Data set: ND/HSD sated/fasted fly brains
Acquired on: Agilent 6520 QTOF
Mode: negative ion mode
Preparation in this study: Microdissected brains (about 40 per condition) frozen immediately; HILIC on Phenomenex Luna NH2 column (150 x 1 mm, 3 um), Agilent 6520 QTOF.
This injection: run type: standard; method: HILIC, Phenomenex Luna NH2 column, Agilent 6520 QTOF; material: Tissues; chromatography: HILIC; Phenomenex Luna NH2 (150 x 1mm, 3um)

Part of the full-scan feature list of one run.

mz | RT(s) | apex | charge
287.914 | 1078 | 2.0e3 | -
194.906 | 1080 | 1.8e3 | -
352.858 | 1081 | 4.4e3 | -
365.888 | 1082 | 1.4e3 | -
293.891 | 1086 | 3.6e3 | -
370.868 | 1088 | 5.7e3 | -
294.889 | 1088 | 3.0e3 | 1
132.938 | 1088 | 1.6e3 | -
214.914 | 1093 | 2.8e3 | -
364.889 | 1096 | 6.1e3 | -
311.902 | 1103 | 2.2e3 | -
287.912 | 1105 | 2.8e3 | -
371.868 | 1105 | 1.6e3 | -
310.902 | 1106 | 8.8e3 | -
442.866 | 1106 | 2.0e3 | 1
232.925 | 1107 | 3.5e4 | -
430.835 | 1107 | 2.4e3 | -
286.912 | 1108 | 1.6e4 | -
194.911 | 1108 | 1.6e3 | -
366.886 | 1109 | 3.4e3 | -
288.909 | 1116 | 7.2e3 | -
233.924 | 1117 | 6.0e3 | -
234.923 | 1117 | 5.2e3 | -
196.904 | 1117 | 1.8e3 | -
274.881 | 1118 | 2.8e3 | -
208.935 | 1120 | 9.7e3 | -
194.905 | 1121 | 1.9e3 | -
306.077 | 1123 | 4.8e3 | 1
174.956 | 1123 | 3.8e3 | -
372.866 | 1123 | 1.6e3 | 1
210.928 | 1125 | 4.7e3 | -
312.901 | 1125 | 1.9e3 | -
414.866 | 1125 | 1.5e3 | -
412.824 | 1133 | 3.2e3 | -
490.801 | 1133 | 1.9e3 | -
248.972 | 1134 | 1.3e4 | -
396.865 | 1134 | 7.9e3 | 1
474.842 | 1134 | 7.5e3 | 1
164.012 | 1134 | 3.6e3 | -
473.845 | 1134 | 1.8e3 | -
291.084 | 1135 | 5.4e4 | 1
329.031 | 1135 | 3.6e4 | 1
336.898 | 1135 | 8.6e3 | 1
534.808 | 1135 | 3.7e3 | 1
456.832 | 1135 | 2.5e3 | 1
395.868 | 1135 | 2.1e3 | -
366.981 | 1135 | 1.5e3 | -
351.013 | 1135 | 1.5e3 | -
414.871 | 1137 | 2.3e3 | 1
338.896 | 1138 | 1.7e3 | -
344.006 | 1139 | 1.1e4 | 1
258.921 | 1139 | 3.3e3 | -
272.882 | 1140 | 2.8e3 | -
335.902 | 1140 | 2.3e3 | -
194.906 | 1141 | 6.8e3 | -
154.962 | 1145 | 1.7e4 | -
165.034 | 1145 | 5.5e3 | -
156.961 | 1145 | 1.6e3 | -
117.034 | 1146 | 1.8e4 | -
207.084 | 1146 | 3.3e3 | -
73.043 | 1146 | 2.2e3 | -
255.249 | 1146 | 1.5e3 | -
119.036 | 1147 | 1.1e4 | -
71.027 | 1147 | 5.2e3 | -
74.037 | 1147 | 2.1e3 | -
172.967 | 1149 | 2.3e4 | -
806.994 | 1149 | 2.5e3 | -
74.032 | 1149 | 2.1e3 | -
133.029 | 1150 | 1.0e5 | -
137.042 | 1150 | 3.7e4 | -
115.018 | 1150 | 2.6e4 | 1
309.009 | 1150 | 4.2e3 | -
275.038 | 1150 | 1.6e3 | -
314.981 | 1151 | 4.8e3 | -
390.997 | 1151 | 4.1e3 | -
462.956 | 1151 | 2.8e3 | -
272.899 | 1151 | 2.1e3 | -
313.986 | 1151 | 1.7e3 | -
236.997 | 1152 | 8.5e3 | -
272.891 | 1152 | 2.2e3 | -
314.975 | 1153 | 5.1e3 | -
305.038 | 1153 | 3.4e3 | -
112.947 | 1153 | 3.4e3 | -
174.965 | 1153 | 3.0e3 | -
463.103 | 1153 | 2.9e3 | 1
318.988 | 1153 | 1.8e3 | -
156.954 | 1153 | 1.7e3 | -
223.055 | 1153 | 1.6e3 | -
249.996 | 1153 | 1.5e3 | -
401.034 | 1154 | 1.8e4 | 1
329.035 | 1154 | 2.4e3 | -
551.119 | 1154 | 1.7e3 | -
484.959 | 1155 | 2.5e3 | -
495.067 | 1155 | 2.2e3 | -
540.941 | 1155 | 1.4e3 | -
431.039 | 1156 | 1.4e4 | 1
519.055 | 1156 | 1.2e4 | -
459.035 | 1156 | 1.0e4 | -
384.972 | 1156 | 1.0e4 | -
461.040 | 1156 | 1.0e4 | -
